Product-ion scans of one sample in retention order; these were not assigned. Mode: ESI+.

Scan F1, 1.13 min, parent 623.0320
m/z|intensité (%)
623.0249|100
540.0083|71
220.0889|44
395.9637|43
129.0493|40
385.0468|40
267.1379|39
411.1909|39
493.9885|39
541.0225|39
478.4841|38
525.8801|38
558.0110|38
514.6801|34

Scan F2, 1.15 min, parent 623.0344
m/z|intensité (%)
623.0272|100
540.0063|23
563.2093|20
320.9452|20
521.8350|18
504.5557|17
478.0251|16
582.8672|16
453.9972|16
475.9999|16
177.1757|16
473.5266|15
415.9654|14
540.9762|14

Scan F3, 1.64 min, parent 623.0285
m/z|intensité (%)
370.9899|100
393.9765|93
388.9302|85
371.1891|84
233.0686|77
146.0540|74
531.1038|73
290.9121|71
529.0854|71
284.9348|70
331.9539|70
475.1330|70
467.0558|68
227.0802|67

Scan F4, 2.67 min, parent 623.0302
m/z|intensité (%)
623.0284|100
540.0131|81
541.0098|35
540.8743|30
357.4046|28
332.8707|27
390.9634|26
333.9452|23
393.9779|23
613.7716|23
262.8919|22
605.3248|21
545.8744|20
478.0004|19

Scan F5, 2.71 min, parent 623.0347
m/z|intensité (%)
623.0286|100
540.0035|76
477.9755|39
541.0096|39
493.7242|36
336.9388|35
530.6329|33
510.7782|32
411.9902|30
550.8287|30
551.9164|28
336.8329|28
356.0837|28
152.8414|26

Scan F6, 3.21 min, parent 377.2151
m/z|intensité (%)
129.0997|100
157.0936|34
226.1504|31
283.1700|24
110.0684|23
226.1164|18
200.1425|17
247.8109|17
369.8348|17
166.0829|16
214.1189|16
276.1053|16
155.0801|15
318.1737|15

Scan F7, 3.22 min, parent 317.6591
m/z|intensité (%)
120.0804|100
110.0677|41
239.1475|24
165.1159|22
175.1153|21
211.1571|21
275.1877|21
303.2054|19
242.1502|19
159.0898|18
274.1835|18
199.1764|17
214.1168|17
248.0645|17

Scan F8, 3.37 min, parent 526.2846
m/z|intensité (%)
342.1617|100
245.1112|34
246.1190|17
343.1662|16
247.1136|14
189.0840|13
127.0854|12
169.0962|11
286.1352|11
132.1015|11
502.3484|10
309.9756|10
195.1218|10
413.1933|10

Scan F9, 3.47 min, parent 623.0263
m/z|intensité (%)
623.0250|100
136.0612|38
340.2887|34
235.0909|33
542.1230|33
556.7827|32
169.0651|31
390.2285|30
574.2597|29
130.9986|28
620.8095|28
173.0900|27
390.0047|26
286.1404|25

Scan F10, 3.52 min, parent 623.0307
m/z|intensité (%)
623.0224|100
242.1480|38
354.8615|37
476.0003|35
212.9925|35
549.8209|34
286.1443|33
477.9963|33
127.0810|32
444.1777|32
362.0654|31
543.2077|31
183.1097|31
518.0098|31

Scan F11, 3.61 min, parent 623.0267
m/z|intensité (%)
623.0286|100
539.9996|41
190.0965|40
351.0145|35
288.1148|29
272.9627|28
132.0977|28
493.9797|28
292.9263|27
393.9607|26
154.0724|25
293.2088|25
368.8908|25
128.0846|25

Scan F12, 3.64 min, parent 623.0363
m/z|intensité (%)
263.1248|100
558.0002|91
239.1908|89
541.0054|89
456.0042|81
540.0107|77
269.1667|75
169.0450|65
377.8919|64
485.8188|64
615.8734|64
506.0005|60
258.9750|59
543.7556|59

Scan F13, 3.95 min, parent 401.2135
m/z|intensité (%)
159.0910|100
187.0819|60
144.0852|46
189.1181|35
186.1276|26
241.1315|25
231.1335|22
177.1019|22
213.0825|21
168.1078|21
201.1252|20
323.2325|20
146.0757|20
323.1360|18

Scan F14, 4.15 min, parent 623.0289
m/z|intensité (%)
623.0234|100
442.3073|45
171.0646|43
229.1222|39
415.9784|38
445.6793|37
439.3979|36
292.8383|36
460.1565|36
157.1326|34
318.1349|34
349.9581|34
404.4751|33
404.8830|33

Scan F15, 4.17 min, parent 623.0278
m/z|intensité (%)
555.4947|100
244.1382|86
454.4342|85
403.9274|76
484.1676|76
213.1290|74
541.0076|74
544.6220|74
353.0589|73
558.0089|73
478.0021|72
204.9095|70
210.1300|70
283.1441|70

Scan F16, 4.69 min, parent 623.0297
m/z|intensité (%)
623.0370|100
300.7907|43
540.0011|43
539.9834|42
267.1514|40
540.0081|39
485.9980|36
584.8858|36
378.2008|34
330.2398|33
347.1040|33
394.9602|33
421.0253|33
426.0904|32

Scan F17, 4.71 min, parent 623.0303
m/z|intensité (%)
193.0491|100
540.0157|96
424.4053|87
561.1692|80
560.1524|79
351.2720|77
230.1102|75
273.1568|75
550.2828|75
399.0161|73
461.3383|72
104.1020|71
388.1352|71
163.0813|69

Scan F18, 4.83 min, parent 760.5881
m/z|intensité (%)
184.0708|100
216.1491|18
488.4286|15
349.3742|14
614.3686|14
186.0786|14
322.8966|14
452.9902|14
185.0748|13
245.1207|13
224.0529|13
314.2110|13
473.2762|13
604.6949|12

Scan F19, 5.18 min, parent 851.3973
m/z|intensité (%)
437.1869|100
438.1882|16
175.1257|15
591.2773|13
202.0791|12
117.0439|11
184.0739|11
326.1516|10
512.1306|10
710.8084|10
435.1943|10
323.2000|10
329.1635|10
510.2742|10

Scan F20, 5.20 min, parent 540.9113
m/z|intensité (%)
354.9402|100
352.9452|72
381.0295|57
379.0284|48
540.9113|39
210.0631|32
538.9199|27
152.9976|25
353.9475|22
380.0315|21
355.9420|17
459.9352|15
381.0760|15
274.0278|13

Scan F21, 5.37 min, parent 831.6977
m/z|intensité (%)
184.0724|100
185.0654|20
104.1102|19
497.1536|17
422.2188|16
186.0673|16
435.0500|15
644.0070|15
181.1140|14
231.0551|14
421.1886|14
286.1177|13
437.2090|13
474.1723|13

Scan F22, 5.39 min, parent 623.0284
m/z|intensité (%)
623.0360|100
338.1033|69
540.0255|57
477.9885|42
283.1390|42
409.9261|42
539.9960|41
122.0953|40
365.1405|40
437.1935|40
313.2107|38
215.1301|36
172.0587|35
383.8969|35

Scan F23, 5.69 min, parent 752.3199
m/z|intensité (%)
437.1887|100
438.1940|32
173.1241|16
337.1042|16
590.0789|16
338.1192|15
409.1461|15
665.0864|15
470.9603|14
338.2340|13
155.0337|13
439.1997|12
215.0221|12
461.1369|11

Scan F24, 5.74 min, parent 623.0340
m/z|intensité (%)
437.1860|100
337.0967|78
540.0229|63
155.0042|62
430.8468|61
207.2008|60
286.3106|60
415.9658|59
195.0844|58
393.9767|57
438.1883|57
139.0387|56
311.1351|56
513.7383|55

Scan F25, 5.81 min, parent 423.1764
m/z|intensité (%)
142.9361|100
144.9325|22
151.0890|13
143.9399|11
348.1414|11
290.8783|11
239.1350|11
247.1165|11
211.0963|11
210.9577|11
269.0716|10
133.8997|10
240.1752|10
235.1217|10

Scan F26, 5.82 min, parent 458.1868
m/z|intensité (%)
337.2007|100
319.1911|62
355.2105|18
338.2058|18
119.0831|15
321.2259|7
320.1924|6
272.8316|6
210.0291|6
355.1388|6
178.1644|6
262.1129|5
172.9440|5
334.2727|5

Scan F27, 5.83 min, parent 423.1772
m/z|intensité (%)
142.9355|100
359.2190|13
265.1534|12
135.1217|11
160.9469|11
374.2290|11
275.1910|11
210.9752|10
119.0852|10
275.1185|10
177.1601|10
118.0807|9
394.9245|9
124.9988|9

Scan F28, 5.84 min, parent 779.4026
m/z|intensité (%)
303.2285|100
304.2368|16
437.1925|13
365.1369|13
321.2364|12
401.1839|11
365.4285|6
585.4482|5
438.1193|5
383.3016|5
279.2308|5
419.2932|5
457.5331|5
309.1747|5

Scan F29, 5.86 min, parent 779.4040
m/z|intensité (%)
303.2278|100
437.1932|35
304.2345|19
438.2039|17
477.1035|11
361.2229|10
653.2473|10
365.1962|10
396.2614|10
441.9815|10
463.1425|10
439.1902|10
184.0770|9
281.2595|9

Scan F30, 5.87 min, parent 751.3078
m/z|intensité (%)
437.1948|100
337.1010|53
438.2010|31
338.1006|16
439.2008|16
184.0641|10
337.2259|9
423.1797|9
453.1766|8
616.0293|8
461.1154|8
169.1172|8
579.1163|8
139.1185|7

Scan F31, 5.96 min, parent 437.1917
m/z|intensité (%)
437.1934|100
303.1130|22
149.1286|10
176.9169|10
166.0369|10
168.0358|10
259.0868|10
318.1172|9
327.2014|9
114.0547|9
187.1400|9
268.1010|9
179.9707|9
258.0766|9

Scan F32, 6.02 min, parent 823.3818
m/z|intensité (%)
437.1906|100
439.1880|16
437.1044|15
184.0713|13
438.1946|13
182.9134|9
230.1673|8
409.1670|8
406.2599|7
282.1335|7
623.3890|7
601.9018|7
436.7221|7
409.2143|6

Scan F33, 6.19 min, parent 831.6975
m/z|intensité (%)
184.0708|100
437.1943|17
419.1859|16
477.2545|14
631.5756|14
340.1169|14
186.0750|13
477.1894|12
106.0479|12
554.6887|11
421.2086|11
158.0258|10
173.1217|10
464.2675|10

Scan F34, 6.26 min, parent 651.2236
m/z|intensité (%)
337.1021|100
338.1043|18
437.1880|16
339.1200|15
338.2396|9
433.1825|8
439.2152|8
188.0824|7
201.0129|7
111.0475|7
438.1987|7
265.2802|7
336.2247|6
254.8139|6

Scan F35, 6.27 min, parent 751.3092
m/z|intensité (%)
437.1934|100
337.1025|45
438.1950|27
338.1043|15
337.1579|5
339.1042|4
439.1995|4
337.2292|4
437.2755|3
184.0698|3

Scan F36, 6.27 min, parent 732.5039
m/z|intensité (%)
318.2979|100
184.0695|42
437.1920|18
319.3034|16
282.2751|13
419.1845|8
185.0679|7
319.1839|6
321.2371|6
134.9948|5
320.3090|5
571.0458|5
317.3094|5
339.2418|4

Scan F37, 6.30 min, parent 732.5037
m/z|intensité (%)
184.0717|100
437.2000|60
318.3022|39
419.1798|33
337.1047|28
338.1014|26
421.2293|21
420.1782|19
282.2734|15
345.7457|15
516.9559|14
186.0752|13
315.1277|13
395.2996|13

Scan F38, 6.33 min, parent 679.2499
m/z|intensité (%)
365.1339|100
337.1028|66
366.1359|33
338.1032|17
438.1928|9
302.8004|8
402.2547|8
149.1017|7
186.0834|7
504.1408|7
511.0966|7
185.0705|7
437.1921|7
520.3495|7

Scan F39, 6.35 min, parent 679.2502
m/z|intensité (%)
365.1350|100
337.0994|61
437.1968|41
338.1029|18
366.1377|16
243.0954|16
263.1445|14
338.1692|14
163.0785|13
459.3161|12
134.0653|12
367.1365|12
438.1870|12
509.3812|12

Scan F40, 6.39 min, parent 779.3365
m/z|intensité (%)
365.1309|100
437.1917|56
366.1331|23
367.1408|18
204.0916|17
282.2705|17
105.1085|17
365.2959|16
368.4182|15
722.4592|15
454.2951|14
438.1957|14
480.8754|14
283.2700|14

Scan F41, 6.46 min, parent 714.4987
m/z|intensité (%)
282.2778|100
283.2751|23
252.2620|19
300.2836|14
437.1878|13
302.3067|9
492.2596|8
371.1534|7
121.0993|7
369.1401|7
184.1068|6
302.9708|6
300.1882|6
210.1218|6

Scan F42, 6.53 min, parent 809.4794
m/z|intensité (%)
437.1906|100
395.2741|72
438.1929|34
184.0722|17
396.2797|17
439.1976|8
104.1107|7
395.1417|4
335.2110|4
435.1615|4
305.2581|4
518.3401|4
146.9853|4
261.1706|4

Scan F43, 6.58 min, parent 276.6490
m/z|intensité (%)
149.0207|100
130.0245|17
272.1553|15
213.9566|15
124.1179|14
119.0872|13
192.9521|13
147.0286|13
136.9279|12
235.1521|12
256.0077|12
193.1262|12
172.9490|12
221.1224|12

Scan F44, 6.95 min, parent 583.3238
m/z|intensité (%)
155.0080|100
242.2814|89
341.3033|45
243.2882|28
342.3058|24
286.3059|23
317.0587|20
95.0868|17
156.0142|12
98.9829|12
123.1131|11
157.0133|11
137.1303|11
109.0973|10

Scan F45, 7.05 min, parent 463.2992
m/z|intensité (%)
463.3048|100
124.1212|29
209.1025|25
365.1307|24
323.1433|21
110.0716|20
176.0638|17
272.9203|17
112.0509|16
345.2065|16
264.2608|16
143.9906|16
323.2326|16
122.0952|15

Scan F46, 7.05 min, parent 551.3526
m/z|intensité (%)
551.3491|100
184.0708|99
104.1085|21
511.1169|20
258.1084|20
461.2595|18
322.1863|18
341.3024|17
293.2772|16
504.3556|16
207.9950|15
279.0498|15
264.2697|14
342.3168|14

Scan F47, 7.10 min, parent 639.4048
m/z|intensité (%)
639.4075|100
184.0706|20
581.2395|20
301.1399|16
185.0762|15
637.2802|12
363.1816|11
135.0961|11
137.1021|11
357.1866|11
505.3194|11
349.1916|11
420.2701|11
349.2436|11

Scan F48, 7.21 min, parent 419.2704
m/z|intensité (%)
419.2756|100
184.0697|16
155.0676|9
155.0101|9
293.1345|8
291.2308|8
119.0221|8
289.1921|8
335.1379|7
171.0612|7
163.0861|7
231.1544|7
339.2343|7
117.0718|7

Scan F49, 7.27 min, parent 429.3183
m/z|intensité (%)
429.3159|100
174.1467|13
309.2746|11
297.2748|10
410.3064|9
324.3283|9
184.0770|7
330.1927|6
125.1424|6
202.0878|6
148.1131|5
264.2605|5
339.2172|5
188.0766|5

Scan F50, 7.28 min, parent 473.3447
m/z|intensité (%)
473.3425|100
264.2625|10
184.0741|10
282.1634|10
296.2979|9
337.2014|8
384.2714|8
107.0913|7
148.1227|7
251.0542|7
282.1333|7
363.1709|7
135.0825|7
131.0034|7

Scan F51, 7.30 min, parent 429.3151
m/z|intensité (%)
429.3157|100
324.3194|22
174.1470|20
109.0979|10
311.2819|10
116.1095|10
412.3810|9
156.1442|8
137.1394|7
189.0700|7
277.1068|7
321.1982|7
314.1931|7
175.1446|7

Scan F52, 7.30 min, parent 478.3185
m/z|intensité (%)
478.3200|100
162.9440|12
283.1970|9
195.1565|9
375.1021|8
114.0332|8
199.1423|8
124.9342|8
170.0437|8
197.1332|8
258.0314|8
213.0771|7
323.2215|7
400.9876|7

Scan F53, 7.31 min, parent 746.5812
m/z|intensité (%)
184.0708|100
605.5508|21
606.5463|13
185.0708|11
419.1858|7
412.8251|7
392.7699|6
138.0488|6
497.0637|6
338.0082|6
683.5151|6
124.0826|6
168.0690|6
375.2599|6

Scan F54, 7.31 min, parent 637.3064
m/z|intensité (%)
184.0713|100
581.2409|80
637.3099|29
582.2451|27
525.1803|20
326.2234|15
146.0948|14
325.2045|13
363.2500|13
434.2534|13
104.1120|12
145.0491|12
184.1143|12
456.2832|12

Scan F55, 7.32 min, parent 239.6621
m/z|intensité (%)
218.1322|100
204.1183|75
173.1282|56
156.0854|37
131.0844|36
230.0977|34
165.0988|31
185.1275|31
137.0729|28
98.9980|27
151.0889|26
174.0998|25
166.1085|24
159.1347|24

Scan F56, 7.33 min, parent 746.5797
m/z|intensité (%)
184.0706|100
605.5485|26
104.1048|11
606.5607|10
546.3479|7
204.0755|7
618.6324|7
409.3185|7
445.8043|7
337.2556|6
265.1919|6
341.3043|6
133.0811|6
446.7576|6

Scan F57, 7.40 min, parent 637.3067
m/z|intensité (%)
581.2387|100
184.0699|43
525.1879|23
526.1586|23
637.2994|21
345.1916|20
239.1535|16
582.2442|15
139.1255|14
133.0867|14
393.0868|14
166.1033|13
121.0783|13
479.3241|13

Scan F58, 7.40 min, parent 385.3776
m/z|intensité (%)
324.3246|100
325.3237|16
326.3269|13
109.1019|11
184.0678|10
264.2680|7
266.1480|7
108.0884|7
288.2061|6
383.3598|6
304.1927|6
368.2613|6
95.0916|5
339.1315|5

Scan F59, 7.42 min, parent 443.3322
m/z|intensité (%)
443.3316|100
264.2673|28
109.1015|19
132.0979|18
153.0896|16
243.1422|14
252.1488|13
180.9668|13
339.2209|13
147.1132|13
251.0921|12
258.2905|12
124.0804|12
321.2735|11

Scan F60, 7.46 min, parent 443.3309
m/z|intensité (%)
443.3291|100
256.0046|14
252.1703|13
180.9506|13
136.9347|11
222.1435|11
294.3162|11
298.1826|11
129.0968|10
271.2575|10
297.2291|10
311.1736|10
124.9965|10
154.9522|10

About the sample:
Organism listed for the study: Homo sapiens
Mass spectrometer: maXis
Run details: dose: pH 5.5
Dataset: WinCF pH Experiment Dec 2015
Tags: Cystic Fibrosis
Repository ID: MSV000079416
